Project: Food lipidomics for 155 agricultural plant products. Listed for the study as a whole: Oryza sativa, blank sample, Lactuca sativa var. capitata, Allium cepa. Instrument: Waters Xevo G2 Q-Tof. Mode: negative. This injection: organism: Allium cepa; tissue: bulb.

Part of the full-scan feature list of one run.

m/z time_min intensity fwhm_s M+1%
858.6245 5.90 4.5e2 6 -
116.9311 5.90 1.9e2 2 -
824.5990 5.91 5.0e2 4 -
898.6827 5.91 4.6e2 2 -
134.8969 5.91 2.0e2 4 -
702.5920 5.91 5.7e2 1 -
106.0404 5.91 2.0e2 2 -
888.6653 5.92 2.6e2 3 -
980.7623 5.92 6.3e2 2 -
793.4289 5.92 1.8e2 3 -
703.6072 5.92 1.8e2 4 -
691.4399 5.93 5.6e2 4 -
670.4522 5.93 5.5e2 4 -
856.6173 5.93 3.3e2 3 -
123.0572 5.93 3.2e2 3 -
899.6939 5.93 2.5e2 5 -
485.2844 5.93 1.8e2 3 -
221.8393 5.93 4.0e2 3 -
261.9948 5.93 3.7e2 3 -
1077.7420 5.93 3.0e2 2 -
801.6316 5.93 2.3e2 4 -
137.0109 5.93 2.0e2 3 -
169.8799 5.93 1.8e2 5 -
322.7136 5.96 4.1e2 3 -
843.5986 5.96 3.6e2 4 -
101.9344 5.96 2.1e2 4 -
159.9723 5.97 4.4e2 3 -
922.6720 5.97 2.0e2 4 -
1079.7118 5.97 2.0e2 5 -
1076.7184 5.98 5.8e2 2 76
876.6313 5.98 4.3e2 4 -
1046.7380 5.98 4.1e2 3 -
846.6389 5.98 3.7e2 8 -
694.4451 5.98 3.0e2 7 -
261.8938 5.98 2.3e2 4 -
557.4584 5.98 3.5e2 6 -
897.6772 5.98 2.4e2 2 -
255.8252 5.98 2.1e2 8 -
1073.7535 5.99 2.4e2 7 -
187.9448 5.99 2.3e2 4 -
670.4363 6.00 4.0e2 3 -
587.4972 6.00 6.4e2 2 -
182.8399 6.00 1.7e2 4 -
872.6328 6.00 4.9e2 6 -
588.5145 6.00 3.4e2 2 -
692.4382 6.00 3.3e2 4 -
123.0554 6.00 2.2e2 2 -
115.9204 6.00 2.0e2 2 -
981.7585 6.01 5.1e2 2 -
1072.7506 6.01 3.5e2 5 -
1125.7062 6.01 1.9e2 6 -
789.3934 6.02 2.8e2 3 -
983.7252 6.03 2.3e2 5 -
1104.7483 6.03 2.2e2 5 -
150.0623 6.04 4.7e2 4 -
1105.7067 6.04 3.0e2 5 -
673.4679 6.04 2.4e2 4 -
221.8457 6.05 2.4e2 7 -
1124.7187 6.06 4.9e2 3 -
967.7390 6.06 3.8e2 7 -
134.0348 6.06 2.8e2 3 -
1010.7760 6.06 2.1e2 5 -
199.8057 6.08 4.0e2 6 -
1010.7385 6.08 3.0e2 6 -
324.7114 6.08 2.5e2 3 -
643.4946 6.08 2.0e2 5 -
719.4522 6.09 6.3e2 6 44
571.4637 6.09 4.8e2 5 -
666.6402 6.09 2.3e2 3 -
730.6423 6.09 6.0e2 3 -
844.6055 6.09 5.1e2 9 -
322.7188 6.09 2.5e2 2 -
815.6309 6.10 2.5e2 4 -
187.9472 6.10 1.9e2 4 -
828.6201 6.11 6.4e2 2 -
219.8482 6.11 5.1e2 2 -
767.4271 6.11 4.1e2 1 -
842.5862 6.11 3.6e2 5 -
764.6054 6.11 3.2e2 5 -
751.6582 6.11 2.2e2 5 -
160.8444 6.11 1.9e2 2 -
814.6343 6.12 6.5e2 4 -
142.8804 6.12 4.9e2 3 -
858.6235 6.12 4.1e2 6 -
1007.7856 6.12 3.2e2 1 -
182.8396 6.12 2.3e2 7 -
162.8392 6.12 2.0e2 3 -
703.6201 6.12 6.0e2 3 -
322.7129 6.12 4.2e2 2 -
101.9329 6.12 2.7e2 6 -
320.7170 6.13 5.0e2 3 -
144.8832 6.13 3.8e2 6 -
767.4129 6.13 3.8e2 3 -
695.4773 6.13 2.6e2 4 -
873.6546 6.14 6.5e2 2 -
1006.7782 6.14 4.6e2 2 -
704.6131 6.14 4.5e2 3 -
174.9567 6.14 2.4e2 4 -
751.6763 6.14 1.9e2 3 -
889.6668 6.14 3.4e2 2 -
